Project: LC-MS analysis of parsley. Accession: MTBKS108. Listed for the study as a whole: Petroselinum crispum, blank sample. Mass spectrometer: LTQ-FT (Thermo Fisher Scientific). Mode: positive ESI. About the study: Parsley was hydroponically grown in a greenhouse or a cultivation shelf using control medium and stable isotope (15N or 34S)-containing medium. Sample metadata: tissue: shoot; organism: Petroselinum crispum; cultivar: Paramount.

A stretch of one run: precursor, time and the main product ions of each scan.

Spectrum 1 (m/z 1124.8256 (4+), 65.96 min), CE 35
**above 70% of base peak** 1535.2810
**30-70%** 1534.2682
**10-30%** 534.3627 648.4116 656.2146 704.9534 713.9020 1023.7045 1062.6592 1092.7622 1098.2402 1151.9187 1379.0901 1536.2008
**below 10%** 369.1396 500.2527 520.8253 542.4094 572.9388 591.3945 657.8000 678.2322 714.8411 894.2535 909.7278 916.7552 976.8121 1004.5208 1024.4938 1086.5718 1101.6952 1198.8900 1201.2397 1380.0699 1393.4174 1592.3362

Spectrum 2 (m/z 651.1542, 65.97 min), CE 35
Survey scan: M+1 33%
**above 70% of base peak** 271.0897
**30-70%** 519.1859
**below 10%** 313.0641 403.1533 433.0825 475.1626 565.1381 632.3520 633.3394

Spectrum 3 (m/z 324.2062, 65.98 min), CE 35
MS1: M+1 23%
**above 70% of base peak** 268.1674
**below 10%** 212.1245

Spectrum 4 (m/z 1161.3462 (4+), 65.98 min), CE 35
**above 70% of base peak** 1349.1134
**10-30%** 714.4668 822.6644 836.1860 859.2814 887.1580 937.2775 972.9103 1143.3345 1349.9637 1359.5283 1385.2427 1435.4814 1691.8231
**below 10%** 696.5572 763.0035 813.6395 829.4778 830.2415 837.2448 850.4487 872.5652 879.7218 950.5227 964.2988 973.9595 999.7031 1114.7268 1117.3811 1129.5872 1150.4834 1300.5883 1434.6327 1436.5728 1626.8951 1692.5558

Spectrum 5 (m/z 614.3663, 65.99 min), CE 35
**above 70% of base peak** 596.1500 597.0864
**30-70%** 554.8720 570.5309 576.9768 587.1080 595.0449 604.4875
**10-30%** 283.1207 286.3380 289.1295 291.6951 299.3182 325.2936 366.9877 408.3736 413.1456 432.1663 447.4715 451.4595 457.6978 467.4332 488.4612 494.2213 540.3492 547.8784 548.5493 549.3256 550.8920 557.0706 581.3875 582.4949 585.4837 587.9675 590.7944 600.1169

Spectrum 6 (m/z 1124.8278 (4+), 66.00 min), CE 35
**above 70% of base peak** 1535.1770
**30-70%** 1535.8596
**10-30%** 534.7026 582.6034 713.7977 714.8038 746.7371 1023.6967 1379.6283 1536.5560 1592.7712
**below 10%** 475.2895 590.9913 599.3075 621.6859 639.1842 657.8611 667.8362 700.6444 704.9449 778.5941 992.2269 1024.4507 1050.6313 1055.9099 1085.3042 1105.4093 1115.7725 1237.6724 1397.2150 1413.6926 1426.0056 1427.0106 1429.2162 1503.4283 1593.5786

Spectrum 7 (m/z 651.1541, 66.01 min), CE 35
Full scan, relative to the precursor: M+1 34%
**above 70% of base peak** 271.0570
**30-70%** 519.1213
**below 10%** 403.2833 433.0923 475.1461 565.2164 632.9777 633.6585

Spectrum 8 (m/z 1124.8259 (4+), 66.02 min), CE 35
**above 70% of base peak** 1535.7373
**30-70%** 1534.9191
**10-30%** 656.5396 1024.2291 1379.4487
**below 10%** 417.2781 442.1026 513.3871 593.4073 612.9451 649.0374 657.3128 704.6332 705.2466 713.9257 714.7180 754.7271 765.5406 768.6234 786.1796 861.5396 939.0264 969.5691 985.6345 1050.6671 1062.7621 1106.6802 1107.7793 1312.4050 1368.5319 1426.8402 1428.1608 1429.9943 1486.0935 1536.5687 1672.2777

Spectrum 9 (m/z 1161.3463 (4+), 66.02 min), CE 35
**above 70% of base peak** 1349.5568
**30-70%** 887.1609 937.5629 972.9655 1350.2555 1435.1837 1436.2184 1542.3911
**10-30%** 830.1633 837.0438 888.1364 923.6055 936.7810 1119.3539 1348.5603 1385.2208 1385.9607 1485.2465
**below 10%** 600.4073 669.5491 779.3705 806.5965 877.7146 949.9261 1005.4121 1056.8706 1097.7845 1099.4980 1323.9958 1386.8148 1484.3973 1486.1034 1543.2797 1599.5496 1601.0455 1627.2666

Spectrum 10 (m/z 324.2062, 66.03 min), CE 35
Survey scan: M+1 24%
**above 70% of base peak** 268.1879
**below 10%** 212.0427

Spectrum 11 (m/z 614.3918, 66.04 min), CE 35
**above 70% of base peak** 596.3934
**30-70%** 597.3977
**10-30%** 305.2099 359.3326 433.2433 455.7305 467.7944 526.6267 531.9804 535.0458 569.9208 583.1773
**below 10%** 206.2527 241.2198 265.2426 276.9972 296.3175 299.0508 344.8068 346.4032 352.2352 367.2923 393.2986 425.1933 447.2772 449.8755 465.1601 470.1080 489.0412 499.1537 509.4497 550.3360 568.6564 569.2968 578.8095 600.4987

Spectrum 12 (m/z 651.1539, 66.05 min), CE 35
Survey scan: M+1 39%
**above 70% of base peak** 271.1544
**30-70%** 519.1338
**below 10%** 433.1725 475.1480 565.1202 633.4011

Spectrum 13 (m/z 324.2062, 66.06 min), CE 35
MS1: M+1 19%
**above 70% of base peak** 268.1369
**below 10%** 212.0889

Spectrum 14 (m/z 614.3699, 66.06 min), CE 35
**above 70% of base peak** 595.5181 596.5621
**30-70%** 527.6496 568.4392 597.4642
**10-30%** 220.0170 221.1622 233.9870 262.2187 263.1668 264.0052 267.0513 274.1699 325.3867 326.9225 344.8438 353.1428 382.2852 389.1899 397.4863 424.3568 425.1645 431.7905 449.1309 450.1205 453.3662 475.4487 479.2924 495.4405 533.5641 550.9703 569.4730 570.4556 572.1973 585.5587 592.7429

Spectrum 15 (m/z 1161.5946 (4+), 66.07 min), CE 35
**above 70% of base peak** 1349.2113
**30-70%** 1384.8402 1434.7103 1436.0165
**10-30%** 685.0330 780.4901 802.1058 828.3489 836.5535 837.5093 872.0187 872.7225 878.5160 927.5043 928.2091 936.8627 964.1653 999.7939 1095.1819 1149.6111 1263.7797 1296.9901 1349.9423 1359.0226 1386.1251 1542.2073 1542.9564 1627.4867 1656.9176 1683.5964 1691.5538
**below 10%** 598.5540 935.2700 949.2771 1331.8085 1556.1012

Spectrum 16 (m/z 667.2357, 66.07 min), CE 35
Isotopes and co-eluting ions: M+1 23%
**above 70% of base peak** 648.6238 649.5166
**30-70%** 622.6047 623.2585 631.3232 645.4559
**10-30%** 219.1006 271.1573 282.8128 388.2600 416.4589 426.4658 453.4355 485.3109 494.4274 504.8137 507.3790 511.1035 535.2159 538.3423 542.3901 576.5723 584.0643 586.2274 589.2729 594.3782 614.3232 620.7210 634.1655 640.5586
**below 10%** 212.2274 558.3766 569.3643 593.1382 603.0023 616.2928

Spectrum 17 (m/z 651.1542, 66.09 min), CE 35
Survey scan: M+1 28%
**above 70% of base peak** 271.0907
**30-70%** 519.1528
**below 10%** 403.1763 433.1876 475.2241 565.1671 589.3657 632.5656 633.3335

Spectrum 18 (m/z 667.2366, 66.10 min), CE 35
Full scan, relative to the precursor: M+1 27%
**above 70% of base peak** 649.4384
**30-70%** 505.1429 622.4152 634.3583 635.3203 648.7894
**10-30%** 240.9757 287.0028 305.2259 309.1772 317.2737 321.3851 365.3434 375.1646 421.1315 449.2863 455.4713 509.4220 521.3732 539.2502 581.3488 585.2227 593.5646 609.2797 610.7587 613.4930 623.4816
**below 10%** 249.1249 314.9772 418.5155 453.4946 535.4586 541.4796 567.2361 590.3028 630.4177

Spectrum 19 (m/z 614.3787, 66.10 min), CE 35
**above 70% of base peak** 596.3994
**30-70%** 595.3431 605.2023
**10-30%** 269.2826 342.2708 396.3742 450.1022 485.3148 521.9598 557.9848 558.8651 569.6479 586.4816 597.3301 599.6050
**below 10%** 228.9818 282.2070 283.0880 312.1972 356.9023 377.2493 405.4775 431.7194 434.0986 448.8486 465.4335 490.8295 492.3488 499.2603 537.9814 540.6771 546.4400 554.4211 561.0869 570.2792 578.7766

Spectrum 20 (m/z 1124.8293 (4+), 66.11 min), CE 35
**above 70% of base peak** 1535.2623 1535.9895
**10-30%** 387.2742 543.3745 656.5917 657.6074 713.9768 1023.9924 1061.9136 1107.6838 1379.1134 1427.9718
**below 10%** 351.9001 585.8439 642.8044 645.5249 647.6835 648.7247 706.1026 756.7077 773.5911 811.8063 844.0500 981.4584 1000.8468 1044.5178 1208.4998 1304.4758 1313.8381 1379.9755 1380.7198 1425.7418 1427.0083 1526.1082 1536.6844 1737.8907

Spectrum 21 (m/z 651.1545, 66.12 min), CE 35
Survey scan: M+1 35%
**above 70% of base peak** 271.1011
**30-70%** 519.1631
**below 10%** 403.2537 433.1241 475.1415 565.3137 589.3536 633.4080

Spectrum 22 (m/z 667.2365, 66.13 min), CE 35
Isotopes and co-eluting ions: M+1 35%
**above 70% of base peak** 649.3975
**30-70%** 505.1796 592.9678 623.3590 631.5289 634.5670 648.3755
**10-30%** 207.1131 233.1100 323.3943 399.0187 407.3011 435.1330 437.8111 441.5274 455.5552 481.9207 511.3583 515.5124 535.3575 559.9182 563.5529 595.5159 603.5491 604.3434 605.3115 619.1503 622.4918 633.2187 638.7516 640.7277 642.3390
**below 10%** 473.4120 588.9750 613.4112 617.5567

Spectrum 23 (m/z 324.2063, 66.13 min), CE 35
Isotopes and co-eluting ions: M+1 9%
**above 70% of base peak** 268.1505
**below 10%** 212.0798

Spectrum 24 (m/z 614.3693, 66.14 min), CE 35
**above 70% of base peak** 595.4525
**30-70%** 287.2422 479.3707 549.7452 572.6220 587.1025 596.3007 597.3972
**10-30%** 228.2579 321.0833 332.1441 339.2643 360.9970 385.8810 393.2743 425.6686 441.3474 447.2503 491.5167 506.2013 509.7037 510.8986 515.7191 519.1578 519.8200 526.0400 531.9422 533.2228 538.2627 560.6650 570.6258 571.4667 578.6245 581.4178 582.1870 604.7072

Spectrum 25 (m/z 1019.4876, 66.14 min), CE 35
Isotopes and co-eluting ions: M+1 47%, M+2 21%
**above 70% of base peak** 857.5419 1001.4651
**30-70%** 311.0599 709.4694 839.4974 856.7179 889.4121
**10-30%** 310.2374 727.1916 757.3892 781.4094 821.3969 838.2644 871.2023 1000.5219 1007.6992
**below 10%** 344.3104 359.9791 436.0308 455.7316 529.4518 530.5741 599.2885 629.9560 763.6017 771.3877 795.5703 827.4852 868.7709 876.5012 908.0989 944.7490 955.8187 968.2512 982.9712 989.9646

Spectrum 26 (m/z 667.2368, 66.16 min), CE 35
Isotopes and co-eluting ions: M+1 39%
**above 70% of base peak** 505.1931 648.4185 649.4169
**30-70%** 287.1831 319.2935 623.3934 634.5790
**10-30%** 187.1519 199.1141 262.3188 306.0857 355.2452 365.1782 408.9045 426.3744 439.2650 469.3809 483.0447 485.9667 502.8179 509.4300 525.9434 527.5101 535.4147 537.3261 544.7447 561.7053 590.2379 591.3837 606.0436 620.9847 622.4136 631.3002 635.3995 644.3159 651.7305

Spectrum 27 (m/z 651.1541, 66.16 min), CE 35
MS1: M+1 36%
**above 70% of base peak** 271.0426
**30-70%** 519.1779
**below 10%** 403.1823 433.1294 475.2949 501.2637 565.2325 589.4753 618.3775 633.3707

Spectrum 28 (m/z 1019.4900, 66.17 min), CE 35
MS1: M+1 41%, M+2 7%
**above 70% of base peak** 857.3843
**30-70%** 311.1385 1001.4661
**10-30%** 310.3306 691.5750 709.3196 727.4753 821.5527 839.5465 856.4257 871.4067 888.7438 889.4902 983.5269 996.5161 1000.5924
**below 10%** 343.3900 401.4584 461.5520 479.2019 658.8235 665.6630 695.5118 726.3084 771.5474 787.1399 826.8156 838.7212 853.6661 857.9993 895.7800 927.6753 938.0620 943.7777 962.8384 987.1211

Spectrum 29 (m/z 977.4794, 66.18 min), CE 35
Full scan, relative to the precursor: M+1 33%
**above 70% of base peak** 815.5765
**30-70%** 667.5767
**10-30%** 685.5658 797.1602 814.6247 847.6028
**below 10%** 666.4897 684.9272 733.6053 739.6250 779.6803 797.7825 829.5897 846.4940 901.5810 959.6919

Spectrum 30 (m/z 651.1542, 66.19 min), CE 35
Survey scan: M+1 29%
**above 70% of base peak** 271.0767
**30-70%** 519.1916
**below 10%** 403.1597 433.1691 475.2597 565.2047 589.3953 618.3707 619.3747 632.3185 633.4006

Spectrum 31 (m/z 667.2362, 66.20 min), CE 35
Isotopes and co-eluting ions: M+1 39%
**above 70% of base peak** 649.4800
**30-70%** 494.7623 505.2098 623.0097 635.3083 648.5123
**10-30%** 287.2956 365.2651 385.6924 389.1591 397.1248 454.4521 504.5182 512.4586 520.8232 523.2248 531.4188 535.3115 542.2847 553.4723 567.5074 574.5247 577.4870 591.9329 593.4945 597.4283 606.5346 608.6622 613.3933 615.7769 629.0712 631.1336 634.1334 639.3854 652.9518 657.7037

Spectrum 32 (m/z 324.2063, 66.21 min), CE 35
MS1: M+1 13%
**above 70% of base peak** 268.1277
**below 10%** 212.1309

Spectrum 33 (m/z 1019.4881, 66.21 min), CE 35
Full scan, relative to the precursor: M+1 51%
**above 70% of base peak** 857.5006
**30-70%** 311.1480 1001.4894
**10-30%** 461.1877 727.1913 821.5308 838.8524 839.5272 856.3424 889.4338 943.4213
**below 10%** 307.1874 310.2154 343.1367 360.1071 419.1379 473.1099 529.6598 541.1519 547.3927 623.4781 637.4460 659.4741 673.5410 691.5859 709.5135 723.8223 733.0842 771.5292 781.4807 871.4408 922.5968 933.3885 974.3992 983.3662 1008.2002

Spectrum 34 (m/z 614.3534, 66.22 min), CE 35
**above 70% of base peak** 596.4247
**30-70%** 584.1552 595.5460 597.4399 605.4614
**10-30%** 237.2550 279.0904 304.1530 327.0759 361.2014 373.0010 421.4399 427.3937 432.0023 439.5098 450.1944 470.7026 472.0474 479.1286 485.2226 500.1284 520.7178 527.4666 529.1875 533.6529 539.7280 543.3029 552.6183 567.4668 568.5308 570.2771 571.6926 577.6376 582.5873 583.2566 599.6977

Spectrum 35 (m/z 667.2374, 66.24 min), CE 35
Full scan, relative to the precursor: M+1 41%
**above 70% of base peak** 648.5418 649.3738
**30-70%** 505.2955 597.1734 623.4578 630.9518
**10-30%** 230.9210 272.2689 295.2455 323.0866 325.2466 326.3341 380.6851 395.3019 411.2404 437.1960 491.3359 504.6824 511.1605 535.5351 541.5036 542.4256 553.3124 559.4668 565.4196 571.4744 573.4933 574.3798 584.5389 587.4077 590.2444 593.3655 622.2921 634.4566 636.9282 638.9860

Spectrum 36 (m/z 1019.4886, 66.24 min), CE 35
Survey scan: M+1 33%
**above 70% of base peak** 857.4796
**30-70%** 311.3059 727.3248 839.5374 1001.5957
**10-30%** 461.5409 691.3952 852.9811 856.5741 871.3182 889.5917 895.6394 943.5236 983.2803
**below 10%** 307.1154 355.1476 443.5008 473.2969 499.6629 529.5179 598.2777 659.3295 709.5244 726.0458 763.3973 771.4881 781.6736 785.5112 803.8153 811.0854 821.5677 937.3423 960.1951 987.0283 1000.6580 1005.5281

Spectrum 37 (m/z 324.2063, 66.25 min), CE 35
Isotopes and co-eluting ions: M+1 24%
**above 70% of base peak** 268.1873
**below 10%** 212.1748

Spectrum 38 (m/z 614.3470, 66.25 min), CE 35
**above 70% of base peak** 596.3818
**30-70%** 553.3897 568.0506 569.0947 570.2856 571.3174 595.6060 597.4051 605.2732
**10-30%** 249.7219 277.2076 279.2740 286.1896 336.3198 351.2656 363.0980 381.4284 397.6904 405.3951 441.5311 450.4467 479.3586 495.8864 499.2440 520.6224 522.7171 527.4996 529.3500 533.4047 555.5103 559.4128 581.5469 586.5922 598.4147 600.4329 607.6762

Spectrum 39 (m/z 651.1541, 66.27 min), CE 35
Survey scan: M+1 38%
**above 70% of base peak** 271.0900
**30-70%** 519.1558
**below 10%** 313.1978 403.2861 433.0881 475.2636 565.1950 589.4380 618.2781 632.2924 633.3453

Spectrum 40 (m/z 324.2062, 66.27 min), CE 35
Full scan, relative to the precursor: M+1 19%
**above 70% of base peak** 268.1602
**below 10%** 212.1574
